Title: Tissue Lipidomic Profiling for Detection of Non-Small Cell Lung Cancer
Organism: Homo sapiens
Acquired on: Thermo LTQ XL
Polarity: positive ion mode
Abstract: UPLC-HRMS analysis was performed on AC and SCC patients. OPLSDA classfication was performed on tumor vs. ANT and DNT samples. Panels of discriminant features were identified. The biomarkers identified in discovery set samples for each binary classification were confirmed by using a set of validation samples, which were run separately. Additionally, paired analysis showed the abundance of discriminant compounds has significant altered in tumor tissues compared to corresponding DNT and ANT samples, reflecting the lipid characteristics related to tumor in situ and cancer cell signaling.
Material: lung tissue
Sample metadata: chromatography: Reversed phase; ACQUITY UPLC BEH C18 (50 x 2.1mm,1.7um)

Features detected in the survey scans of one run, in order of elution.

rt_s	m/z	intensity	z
24	771.874	4.3e6	2
24	461.272	2.7e6	-
24	464.254	1.2e6	-
25	689.211	2.4e6	-
25	236.149	1.8e6	-
25	468.064	1.5e6	-
25	457.277	1.4e6	-
25	357.249	1.1e6	-
26	137.071	1.1e7	-
26	146.118	9.6e6	-
26	132.077	9.4e6	-
26	216.923	8.6e6	-
26	218.139	8.2e6	-
26	226.951	6.0e6	-
26	527.158	5.6e6	-
26	243.183	5.5e6	-
26	160.133	4.0e6	-
26	120.102	3.9e6	-
26	150.112	3.3e6	-
26	751.395	2.9e6	1
26	218.920	2.7e6	-
26	222.868	2.3e6	-
26	280.092	2.2e6	-
26	208.891	1.5e6	-
26	169.058	1.5e6	-
26	773.378	1.4e6	-
26	307.223	1.4e6	-
26	227.944	1.3e6	-
26	265.212	1.2e6	-
26	305.961	1.2e6	-
26	220.067	1.2e6	-
26	281.993	1.1e6	-
26	339.021	9.8e5	-
26	138.054	9.7e5	-
28	191.040	1.1e7	-
28	214.006	1.0e7	-
28	192.024	8.9e6	-
28	185.960	8.6e6	-
28	232.154	8.3e6	-
28	232.897	6.4e6	-
28	271.965	5.3e6	-
28	409.183	5.1e6	-
28	305.157	5.0e6	-
28	453.210	5.0e6	1
28	112.896	4.9e6	-
28	229.980	4.8e6	-
28	321.200	4.6e6	-
28	177.025	4.5e6	-
28	393.209	4.1e6	-
28	199.991	4.0e6	-
28	497.236	3.9e6	1
28	349.183	3.8e6	-
28	287.939	3.5e6	-
28	541.262	3.2e6	-
28	516.296	3.1e6	1
28	261.131	3.0e6	-
28	585.288	2.7e6	-
28	437.235	2.7e6	-
28	475.280	2.5e6	-
28	481.262	2.5e6	-
28	294.939	2.4e6	-
28	165.988	2.4e6	-
28	178.134	2.4e6	-
28	190.013	2.4e6	-
28	105.104	2.0e6	-
28	234.894	2.0e6	-
28	247.202	1.9e6	-
28	525.288	1.8e6	-
28	245.180	1.8e6	-
28	300.884	1.8e6	-
28	211.012	1.6e6	-
28	206.894	1.5e6	-
28	285.903	1.5e6	-
28	224.865	1.4e6	-
28	352.897	1.2e6	-
28	361.003	1.2e6	-
28	171.982	1.2e6	-
28	303.913	1.1e6	-
28	346.025	8.5e5	-
28	263.013	8.0e5	-
29	175.002	1.1e7	-
29	229.159	8.8e6	1
29	158.964	7.4e6	-
29	164.029	6.5e6	-
29	181.010	6.1e6	-
29	334.112	5.9e6	-
29	365.157	4.2e6	-
29	226.024	3.8e6	-
29	291.070	3.8e6	-
29	174.039	3.6e6	-
29	226.045	3.6e6	-
29	192.040	3.4e6	-
29	194.022	3.4e6	-
29	270.977	3.3e6	-
29	273.121	3.2e6	-
29	150.977	2.8e6	-
29	286.951	2.6e6	-
29	201.934	2.4e6	-
29	235.057	2.4e6	-
29	180.003	2.3e6	-
29	192.999	2.1e6	-
29	284.910	2.0e6	-
29	174.938	2.0e6	-
29	248.870	1.7e6	-
29	174.014	1.6e6	-
29	215.965	1.6e6	-
29	122.925	1.5e6	-
29	310.913	1.5e6	-
29	388.254	1.4e6	-
29	106.050	1.4e6	-
29	297.240	1.4e6	-
29	396.157	1.3e6	-
29	258.899	1.3e6	-
29	245.954	1.2e6	-
29	273.923	1.2e6	-
29	209.092	1.2e6	-
29	249.061	1.2e6	-
29	179.090	1.1e6	-
29	301.173	1.0e6	-
29	141.102	9.9e5	-
29	202.991	9.7e5	-
29	204.102	7.9e5	-
30	210.050	1.0e7	1
30	184.094	8.8e6	-
30	186.222	7.8e6	-
30	226.105	7.5e6	1
30	297.194	7.1e6	1
30	150.014	6.1e6	-
30	160.034	5.6e6	-
30	200.068	5.3e6	-
30	321.131	4.9e6	-
30	162.050	4.8e6	-
30	313.168	4.5e6	-
30	279.204	4.0e6	-
30	242.925	3.8e6	-
30	307.044	3.5e6	-
30	136.048	3.4e6	-
30	178.009	3.0e6	-
30	207.998	2.9e6	-
30	295.178	2.7e6	-
30	242.079	2.6e6	-
30	134.019	2.5e6	-
30	167.031	2.3e6	-
30	242.019	2.1e6	-
30	200.041	2.0e6	-
30	196.984	1.9e6	-
30	273.962	1.9e6	-
30	194.115	1.8e6	-
30	165.055	1.8e6	-
30	337.105	1.6e6	-
30	213.075	1.6e6	-
30	182.058	1.6e6	-
30	291.207	1.5e6	-
30	380.183	1.4e6	-
30	207.972	1.2e6	-
30	164.930	1.2e6	-
30	305.001	1.2e6	-
30	316.983	1.1e6	-
30	253.056	1.1e6	-
30	336.123	1.1e6	-
30	138.074	9.8e5	-
30	185.990	9.7e5	-
30	297.967	9.5e5	-
30	473.251	8.9e5	-
30	244.079	8.8e5	-
31	233.165	9.5e6	1
31	191.077	8.6e6	-
31	126.022	8.4e6	-
31	150.058	6.7e6	-
31	197.101	6.0e6	-
31	250.178	5.9e6	-
31	207.014	5.1e6	-
31	219.083	4.8e6	-
31	147.076	4.4e6	-
31	188.071	4.2e6	-
31	290.211	4.0e6	-
31	148.004	3.0e6	-
31	114.066	2.9e6	-
31	230.082	2.8e6	-
31	136.076	2.7e6	-
31	147.080	2.6e6	-
31	236.162	2.5e6	-
31	207.051	2.2e6	-
31	170.033	2.0e6	-
31	266.172	1.6e6	-
31	205.097	1.5e6	-
31	312.040	1.5e6	-
31	236.079	1.5e6	-
31	133.061	1.4e6	-
31	228.037	1.3e6	-
31	296.066	1.0e6	-
31	344.228	9.4e5	-
31	230.073	9.1e5	-
31	147.121	8.4e5	-
32	218.211	1.2e7	1
32	518.311	1.1e7	1
32	554.272	1.1e7	1
32	148.060	9.2e6	-
32	206.055	8.5e6	-
32	235.180	6.9e6	-
32	570.246	5.8e6	-
32	130.050	5.8e6	-
32	260.186	4.3e6	-
32	182.081	4.3e6	-
32	334.235	4.2e6	-
32	144.102	4.0e6	-
32	262.238	4.0e6	-
32	336.251	4.0e6	-
32	120.066	2.8e6	-
32	266.152	2.6e6	-
32	288.217	2.6e6	-
32	472.361	2.6e6	-
32	222.029	2.5e6	-
32	332.243	2.4e6	-
32	246.170	2.3e6	-
32	178.059	2.2e6	-
32	133.032	2.2e6	-
32	350.230	2.0e6	-
32	632.359	1.9e6	-
32	216.159	1.8e6	-
32	304.212	1.8e6	-
32	126.128	1.8e6	-
32	310.237	1.7e6	-
32	352.246	1.5e6	-
32	332.220	1.3e6	-
32	233.158	1.3e6	-
32	432.279	1.3e6	-
32	368.220	1.2e6	-
32	200.164	1.2e6	-
32	193.983	1.2e6	-
33	660.389	1.2e7	1
33	546.306	1.2e7	1
33	130.086	7.6e6	-
33	228.196	7.1e6	-
33	428.334	6.8e6	1
33	504.259	4.3e6	1
33	476.264	4.1e6	-
33	580.290	3.4e6	-
33	518.275	3.1e6	-
33	710.459	3.0e6	-
33	548.110	2.8e6	-
33	257.222	2.4e6	-
33	502.243	2.3e6	-
33	214.180	2.3e6	-
33	258.110	2.2e6	-
33	277.105	1.7e6	-
33	528.271	1.7e6	-
33	134.045	1.5e6	-
33	315.134	1.5e6	-
33	207.149	1.4e6	-
33	283.019	1.3e6	-
33	620.259	1.3e6	-
33	226.180	1.2e6	-
33	265.112	1.1e6	-
33	123.044	8.1e5	-
33	356.278	8.1e5	-
34	851.396	8.4e6	1
34	290.269	7.9e6	1
34	400.282	6.8e6	-
34	267.123	6.0e6	-
34	532.290	5.6e6	1
34	316.248	5.0e6	-
34	356.256	4.8e6	-
34	444.309	4.0e6	-
34	360.274	3.7e6	-
34	105.070	3.7e6	-
34	192.138	3.7e6	-
34	121.065	3.6e6	-
34	352.225	3.0e6	-
34	133.065	2.9e6	-
34	369.169	2.1e6	-
34	113.290	2.0e6	-
34	490.244	1.9e6	-
34	823.366	1.8e6	-
34	132.081	1.6e6	-
34	314.233	1.4e6	-
34	170.118	1.3e6	-
34	292.226	1.2e6	-
34	268.227	1.1e6	-
34	203.139	1.1e6	-
36	295.117	1.1e7	1
36	397.201	9.4e6	1
36	134.063	9.1e6	-
36	846.441	7.8e6	1
36	474.285	6.6e6	1
36	342.264	4.8e6	-
36	498.260	3.8e6	-
36	185.077	3.4e6	-
36	350.209	3.3e6	-
36	256.263	3.3e6	-
36	126.103	3.2e6	-
36	327.007	3.2e6	-
36	450.379	2.9e6	-
36	393.286	2.4e6	-
36	130.123	2.3e6	-
36	230.175	2.2e6	-
36	376.259	2.2e6	-
36	103.801	2.2e6	-
36	329.006	2.0e6	-
36	242.211	1.7e6	-
36	414.984	1.7e6	-
36	142.026	1.6e6	-
36	200.237	1.1e6	-
37	488.300	1.0e7	1
37	286.310	6.6e6	1
37	386.290	6.6e6	1
37	446.254	5.4e6	1
37	591.087	5.2e6	-
37	688.478	5.1e6	-
37	116.053	4.8e6	-
37	500.300	4.6e6	-
37	189.134	3.4e6	-
37	593.084	3.4e6	-
37	312.253	3.2e6	-
37	598.278	2.2e6	-
37	158.154	1.8e6	-
37	118.065	1.3e6	-
37	175.144	1.3e6	-
37	161.128	1.1e6	-
37	211.144	1.1e6	-
37	382.404	1.1e6	-
38	561.317	1.1e7	1
38	316.284	6.1e6	1
38	412.306	5.1e6	1
38	600.426	4.9e6	1
38	473.264	4.5e6	-
38	244.263	3.8e6	-
38	314.269	3.4e6	-
38	291.243	2.1e6	-
38	415.445	1.4e6	-
38	139.123	1.3e6	-
38	668.074	1.2e6	-
39	394.295	8.8e6	1
39	188.176	7.9e6	-
39	121.122	7.7e6	-
39	189.160	4.4e6	-
39	589.322	4.0e6	-
39	343.295	3.9e6	-
39	358.295	3.6e6	-
39	438.321	3.5e6	-
39	432.192	3.1e6	-
39	433.178	2.7e6	-
39	241.031	2.3e6	-
39	305.258	2.0e6	-
39	686.463	1.9e6	-
39	171.149	1.9e6	-
39	687.466	1.4e6	-
39	732.443	1.3e6	-
39	338.267	1.2e6	-
39	285.203	7.9e5	-
39	357.249	7.3e5	-
40	294.243	1.2e7	1
40	254.248	8.9e6	-
40	263.222	4.1e6	-
40	712.477	4.0e6	1
40	270.243	3.2e6	-
40	397.269	3.0e6	-
40	316.224	2.6e6	-
40	103.112	2.1e6	-
40	734.459	1.7e6	-
40	434.384	1.4e6	-
40	307.247	1.3e6	-
40	402.321	9.9e5	-
40	110.072	8.8e5	-
40	364.283	7.5e5	-
41	390.357	1.1e7	1
41	156.077	8.6e6	1
41	464.337	8.2e6	1
41	570.282	4.1e6	-
41	420.310	2.9e6	-
41	354.983	2.3e6	-
41	368.315	2.1e6	-
41	350.305	2.0e6	-
41	151.035	1.9e6	-
41	332.199	1.9e6	-
41	277.217	1.5e6	-
41	385.272	1.4e6	-
41	313.212	1.3e6	-
41	1032.852	1.2e6	-
41	297.242	1.0e6	-
41	341.243	9.8e5	-
41	306.279	8.3e5	-
41	501.372	8.0e5	-
43	279.232	1.1e7	1
43	361.273	4.9e6	1
43	546.282	3.9e6	1
43	621.303	3.7e6	1
43	314.341	3.4e6	1
43	401.373	3.3e6	1
43	446.326	3.0e6	1
43	603.293	2.7e6	1
43	490.352	2.4e6	1
43	366.300	2.4e6	-
43	295.201	2.2e6	-
43	518.324	2.1e6	1
43	369.347	1.8e6	-
43	500.278	1.8e6	-
43	572.436	1.6e6	-
43	288.253	1.6e6	-
43	319.274	1.4e6	-
